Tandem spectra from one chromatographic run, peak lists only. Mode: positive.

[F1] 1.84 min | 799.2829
[74.0243, 2] [85.0291, 2] [87.0559, 11] [97.0286, 1] [103.0390, 1] [116.0345, 2] [127.0390, 4] [133.0608, 100] [145.0496, 6] [163.0599, 12] [259.0920, 1] [325.1132, 5] [369.6879, 2]

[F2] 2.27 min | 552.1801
[52.8950, 3] [65.8874, 2] [132.1022, 6] [136.0618, 67] [152.0567, 29] [153.0408, 7] [182.0815, 7] [202.0860, 3] [224.1276, 5] [268.1039, 100] [348.1966, 3] [438.3225, 3]

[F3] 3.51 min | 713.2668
[154.0862, 22] [271.1075, 16] [272.1163, 21] [287.1022, 16] [300.1100, 47] [305.1135, 14] [318.1210, 100] [329.1148, 24] [335.1232, 25] [336.1320, 20] [347.1217, 26] [361.1391, 27] [362.1456, 21] [379.1493, 40]

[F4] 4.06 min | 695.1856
[85.0291, 10] [117.9826, 5] [145.9129, 5] [167.0699, 11] [175.0756, 12] [208.0966, 9] [287.0556, 11] [335.1236, 6] [353.1387, 9] [367.0694, 100] [385.0799, 49]

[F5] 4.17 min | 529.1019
[98.9760, 7] [143.0013, 9] [161.0125, 11] [201.0068, 13] [219.0176, 100] [221.0121, 11] [237.0282, 86] [245.0121, 14] [263.0223, 28] [281.0340, 6] [347.0443, 24] [365.0548, 41] [383.0641, 33] [401.0756, 8]

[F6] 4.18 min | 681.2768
[140.0705, 6] [204.0654, 7] [206.0811, 6] [259.1070, 4] [285.1235, 4] [301.1181, 47] [303.1338, 4] [313.1183, 7] [319.1287, 100] [329.1124, 3] [331.1287, 2] [337.1392, 17] [345.1441, 5] [663.2618, 2]

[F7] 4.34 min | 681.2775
[140.0706, 4] [192.1021, 8] [206.0816, 5] [259.1075, 4] [287.0545, 23] [301.1180, 45] [313.1184, 3] [315.1329, 12] [319.1286, 100] [329.1491, 5] [335.1225, 10] [337.1390, 19] [347.1599, 20] [492.1766, 5]

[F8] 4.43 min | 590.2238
[70.0658, 100] [109.0287, 4] [110.0601, 8] [127.0391, 8] [128.0705, 13] [130.0862, 29] [145.0493, 5] [153.0545, 5] [187.0593, 5] [256.1181, 29] [274.1283, 58] [285.0748, 7] [317.1021, 28] [590.2223, 81]

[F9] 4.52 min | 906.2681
[138.0550, 10] [147.0454, 2] [149.0595, 5] [166.0499, 55] [166.0864, 9] [287.0548, 100] [288.0573, 6] [294.0975, 7] [316.1137, 2] [433.1138, 22] [722.9512, 2] [820.1212, 2]

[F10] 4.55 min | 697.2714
[138.0912, 44] [272.1148, 22] [287.1032, 22] [300.1103, 60] [305.1129, 19] [313.1165, 27] [318.1213, 100] [331.1284, 28] [335.1249, 31] [336.1310, 20] [345.1459, 28] [346.1524, 29] [363.1552, 51] [490.1824, 18]

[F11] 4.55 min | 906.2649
[83.0497, 2] [111.0443, 5] [138.0551, 13] [166.0498, 100] [166.0863, 5] [177.0539, 2] [287.0547, 69] [294.0967, 44] [312.1077, 6] [336.6536, 2] [433.1120, 10] [670.5419, 2] [708.9531, 2] [746.3010, 3]

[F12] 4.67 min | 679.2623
[136.0754, 15] [154.0862, 33] [177.0551, 20] [208.0971, 23] [255.1119, 14] [284.1148, 18] [301.1180, 100] [302.1255, 14] [319.1286, 95] [337.1394, 17] [343.1288, 14] [347.1232, 27] [362.1468, 38] [379.1503, 60]

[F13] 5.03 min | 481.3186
[86.0968, 1] [112.1123, 1] [128.1071, 45] [161.1075, 1] [162.0912, 9] [176.1069, 2] [199.1805, 19] [233.1650, 2] [289.0521, 2] [337.1904, 3] [354.2172, 2] [463.2885, 3] [464.2880, 2] [481.3174, 100]

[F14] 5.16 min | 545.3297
[127.0391, 4] [128.0707, 8] [130.0863, 18] [131.0901, 5] [137.0596, 20] [138.0630, 7] [187.0601, 4] [256.1178, 17] [257.1211, 12] [271.0963, 20] [272.0995, 23] [274.1282, 61] [275.1316, 52] [545.3279, 100]

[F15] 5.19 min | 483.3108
[95.0859, 12] [109.1013, 11] [111.0807, 19] [121.1014, 13] [149.1329, 11] [175.1479, 13] [205.1596, 22] [377.2839, 16] [407.2580, 12] [419.2947, 12] [435.2895, 14] [437.3076, 21] [447.2899, 34] [465.3000, 100]

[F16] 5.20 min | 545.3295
[127.0386, 1] [128.0706, 3] [130.0863, 4] [137.0597, 6] [138.0630, 3] [187.0604, 1] [238.1076, 1] [256.1176, 5] [257.1211, 3] [271.0961, 6] [272.0994, 8] [274.1282, 20] [275.1316, 18] [545.3289, 100]

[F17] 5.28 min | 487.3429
[95.0860, 28] [111.0808, 22] [121.1012, 26] [135.1172, 23] [159.1171, 24] [177.0545, 29] [201.1636, 24] [203.1799, 20] [325.1064, 27] [429.3004, 20] [451.3207, 34] [457.3295, 21] [469.3331, 64] [487.3490, 100]

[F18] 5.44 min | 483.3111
[81.0705, 8] [95.0862, 9] [109.0287, 8] [133.1011, 11] [145.1013, 7] [147.1167, 7] [171.1164, 8] [173.1325, 9] [185.1323, 8] [233.1167, 9] [419.2912, 9] [447.2898, 17] [465.2995, 41] [483.3152, 100]

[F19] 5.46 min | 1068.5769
[81.0697, 1] [85.0289, 2] [111.9818, 1] [130.0864, 20] [364.1973, 1] [501.1731, 1] [548.3804, 1] [566.4200, 9] [584.4312, 35] [760.4680, 1] [1068.5740, 100]

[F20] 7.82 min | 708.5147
[57.0706, 1] [439.2033, 13] [495.2657, 95] [551.3287, 100] [607.3909, 91] [663.4534, 58] [670.5234, 1]

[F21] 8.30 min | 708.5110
[57.0707, 2] [59.0499, 2] [95.0863, 1] [383.1412, 2] [424.3634, 1] [438.3465, 1] [439.2047, 11] [440.4903, 1] [495.2657, 92] [551.3285, 100] [552.5781, 1] [607.3912, 84] [663.4534, 60] [690.6351, 1]

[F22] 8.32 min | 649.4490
[59.0499, 4] [131.1067, 5] [177.0883, 90] [193.1196, 35] [207.0988, 51] [223.1301, 100] [251.1245, 2] [253.1406, 66] [269.1718, 9] [283.1508, 4] [297.1669, 2] [299.1824, 9] [339.2130, 2] [369.2245, 4]

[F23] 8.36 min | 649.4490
[59.0499, 4] [131.1067, 6] [177.0883, 100] [193.1197, 38] [207.0989, 57] [223.1301, 100] [251.1249, 3] [253.1406, 59] [269.1722, 7] [283.1512, 4] [297.1659, 2] [299.1829, 9] [339.2146, 2] [369.2242, 5]

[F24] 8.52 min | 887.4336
[82.9246, 6] [250.0824, 6] [274.2924, 5] [313.2752, 10] [333.1133, 8] [333.1507, 100] [336.8855, 6] [342.6520, 6] [465.1757, 6] [469.1434, 32] [573.4858, 13] [670.5349, 5] [687.9987, 5] [746.3213, 10]

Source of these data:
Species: Acmispon argophyllus
MS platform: Orbitrap Fusion
Study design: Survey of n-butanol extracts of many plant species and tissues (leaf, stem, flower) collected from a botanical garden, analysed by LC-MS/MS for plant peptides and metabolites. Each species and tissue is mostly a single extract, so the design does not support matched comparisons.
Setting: botanical garden, adult live plants
Dataset: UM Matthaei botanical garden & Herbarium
